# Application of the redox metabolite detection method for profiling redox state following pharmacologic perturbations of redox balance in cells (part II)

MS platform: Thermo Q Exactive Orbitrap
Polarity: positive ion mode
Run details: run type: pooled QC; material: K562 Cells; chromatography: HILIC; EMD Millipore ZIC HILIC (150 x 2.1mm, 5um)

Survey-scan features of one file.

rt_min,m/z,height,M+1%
19.76,376.059,2.9e4,-
19.80,78.956,9.8e4,-
19.80,320.836,9.8e4,-
19.80,404.778,8.8e4,-
19.80,234.834,5.4e4,-
19.80,250.807,4.9e4,-
19.80,438.752,4.6e4,-
19.80,466.777,3.6e4,-
19.80,759.220,3.5e4,-
19.80,354.824,3.4e4,-
19.80,79.021,3.2e4,-
19.80,274.858,3.1e4,-
19.80,251.047,2.9e4,-
19.80,664.627,2.7e4,-
19.80,406.775,2.7e4,-
19.83,420.751,1.2e5,-
19.83,398.770,1.0e5,-
19.83,382.796,1.0e5,-
19.83,376.803,8.5e4,-
19.83,138.919,7.0e4,-
19.83,542.691,6.2e4,-
19.83,460.745,6.1e4,-
19.83,96.928,5.7e4,-
19.83,482.752,5.7e4,-
19.83,340.804,5.4e4,-
19.83,442.774,5.2e4,-
19.83,476.718,5.1e4,-
19.83,400.768,5.1e4,-
19.83,520.708,5.0e4,-
19.83,582.708,4.4e4,-
19.83,606.752,3.5e4,-
19.83,162.099,3.1e4,-
19.83,391.284,3.0e4,-
19.83,236.113,2.8e4,-
19.83,744.663,2.8e4,-
19.83,544.688,2.8e4,-
19.83,421.173,2.7e4,-
19.83,256.263,2.7e4,-
19.83,239.128,2.7e4,-
19.87,316.785,1.2e5,-
19.87,498.725,7.4e4,-
19.87,460.770,6.6e4,-
19.87,180.871,5.3e4,-
19.87,544.752,5.0e4,-
19.87,416.741,4.5e4,-
19.87,536.681,4.5e4,-
19.87,660.682,4.3e4,-
19.87,492.691,4.2e4,-
19.87,500.702,4.1e4,-
19.87,574.637,4.1e4,-
19.87,454.727,3.9e4,-
19.87,484.728,3.9e4,-
19.87,438.723,3.8e4,-
19.87,720.621,3.4e4,-
19.87,113.060,3.3e4,-
19.87,452.699,3.3e4,-
19.87,760.218,3.2e4,-
19.87,500.724,2.9e4,-
19.87,444.796,2.9e4,-
19.91,300.811,1.6e5,-
19.91,376.788,1.0e5,-
19.91,436.725,9.8e4,-
19.91,277.094,7.9e4,-
19.91,414.744,7.6e4,-
19.91,558.663,7.3e4,-
19.91,212.852,6.6e4,-
19.91,260.857,6.5e4,-
19.91,476.744,4.9e4,-
19.91,402.782,4.8e4,-
19.91,524.721,4.4e4,-
19.91,378.785,4.1e4,-
19.91,478.715,4.1e4,-
19.91,278.829,3.9e4,-
19.91,638.699,3.6e4,-
19.91,538.681,3.5e4,-
19.91,514.699,3.4e4,-
19.91,576.700,3.3e4,-
19.91,782.619,3.2e4,-
19.91,128.071,2.7e4,-
19.94,243.980,1.7e5,-
19.94,276.831,1.2e5,-
19.94,336.810,1.1e5,-
19.94,370.753,1.1e5,-
19.94,252.048,8.8e4,-
19.94,198.923,8.6e4,-
19.94,198.899,7.6e4,-
19.94,218.866,7.5e4,-
19.94,560.726,7.1e4,-
19.94,418.756,6.1e4,-
19.94,458.749,5.5e4,-
19.94,622.726,5.0e4,-
19.94,598.681,4.0e4,-
19.94,372.780,3.9e4,-
19.94,256.863,3.5e4,-
19.94,156.138,3.4e4,-
19.94,129.091,3.2e4,-
19.94,310.831,3.1e4,-
19.94,139.017,2.9e4,-
19.94,192.168,2.9e4,-
19.94,100.076,2.7e4,-
19.94,245.978,2.7e4,-
19.98,254.865,1.4e5,-
19.98,250.843,7.6e4,-
19.98,156.042,6.6e4,-
19.98,356.778,6.2e4,-
19.98,228.885,5.8e4,-
19.98,360.813,5.7e4,-
19.98,234.840,5.5e4,-
19.98,422.750,3.6e4,-
19.98,351.131,3.0e4,-
20.02,172.919,1.5e5,-
20.02,194.877,7.3e4,-
20.02,294.857,7.0e4,-
20.02,540.696,5.1e4,-
20.02,332.789,4.6e4,-
20.05,316.815,5.9e4,-
20.05,250.897,4.4e4,-
20.05,290.800,4.0e4,-
20.05,175.119,3.4e4,-
20.05,209.154,3.3e4,-
20.05,197.154,3.3e4,-
20.05,356.806,3.1e4,-
20.05,90.091,2.8e4,-
20.05,685.201,2.6e4,-
20.09,238.891,1.3e5,-
20.09,196.878,7.4e4,-
20.09,360.829,6.3e4,-
20.09,232.898,4.2e4,-
20.09,194.901,3.9e4,-
20.09,174.896,3.9e4,-
20.09,140.107,3.1e4,-
20.09,274.826,3.1e4,-
20.09,426.800,2.9e4,-
20.09,211.169,2.8e4,-
20.09,444.770,2.8e4,-
20.13,234.870,7.7e4,-
20.13,316.868,3.8e4,-
20.13,338.850,3.7e4,-
20.13,232.886,3.4e4,-
20.13,332.842,3.4e4,-
20.13,354.824,3.2e4,-
20.16,300.841,4.5e4,-
20.16,139.017,3.9e4,-
20.16,218.860,3.9e4,-
20.16,298.870,3.3e4,-
20.16,128.071,3.1e4,-
20.16,268.863,3.1e4,-
20.16,388.803,3.0e4,-
20.16,338.862,2.9e4,-
20.16,112.087,2.7e4,-
20.20,218.896,6.7e4,-
20.20,306.858,5.2e4,-
20.20,278.883,4.6e4,-
20.20,344.855,4.1e4,-
20.20,185.154,3.8e4,-
20.20,251.047,3.3e4,-
20.24,234.923,8.6e4,-
20.24,222.917,8.0e4,-
20.24,184.920,6.9e4,-
20.24,180.904,6.7e4,-
20.24,178.903,5.7e4,-
20.24,300.894,4.4e4,-
20.24,500.869,4.0e4,-
20.24,378.871,3.8e4,-
20.24,202.918,3.6e4,-
20.24,158.922,3.5e4,-
20.24,230.913,3.5e4,-
20.24,209.154,3.2e4,-
20.24,74.060,3.0e4,-
20.24,257.152,2.9e4,-
20.27,196.938,9.5e4,-
20.27,250.891,7.7e4,-
20.27,216.924,5.8e4,-
20.27,312.899,5.7e4,-
20.27,284.867,4.1e4,-
20.27,294.901,3.7e4,-
20.27,371.101,3.7e4,-
20.27,202.886,3.5e4,-
20.27,144.043,3.3e4,-
20.27,124.039,2.9e4,-
20.27,180.102,2.7e4,-
20.31,139.018,4.8e4,-
20.31,358.201,3.2e4,-
20.31,229.235,3.0e4,-
20.35,212.084,3.7e4,-
20.35,191.128,3.4e4,-
20.35,115.123,3.1e4,-
20.35,125.090,3.0e4,-
20.35,165.091,2.7e4,-
20.38,239.128,3.4e4,-
20.42,291.640,3.4e4,-
20.45,464.143,3.4e4,-
20.45,141.139,2.7e4,-
20.49,256.263,2.7e4,-
20.49,120.972,2.7e4,-
20.53,199.996,3.5e4,-
20.53,224.164,3.2e4,-
20.56,115.075,3.4e4,-
20.56,140.107,2.8e4,-
20.60,139.018,4.2e4,-
20.60,340.915,3.1e4,-
20.60,126.091,3.0e4,-
20.60,367.295,2.7e4,-
20.64,178.131,2.7e4,-
20.67,327.078,3.7e4,-
20.67,162.099,2.8e4,-
20.78,166.144,3.2e4,-
20.78,376.059,2.8e4,-
20.89,169.086,3.5e4,-
20.89,274.994,2.8e4,-
20.89,183.138,2.7e4,-
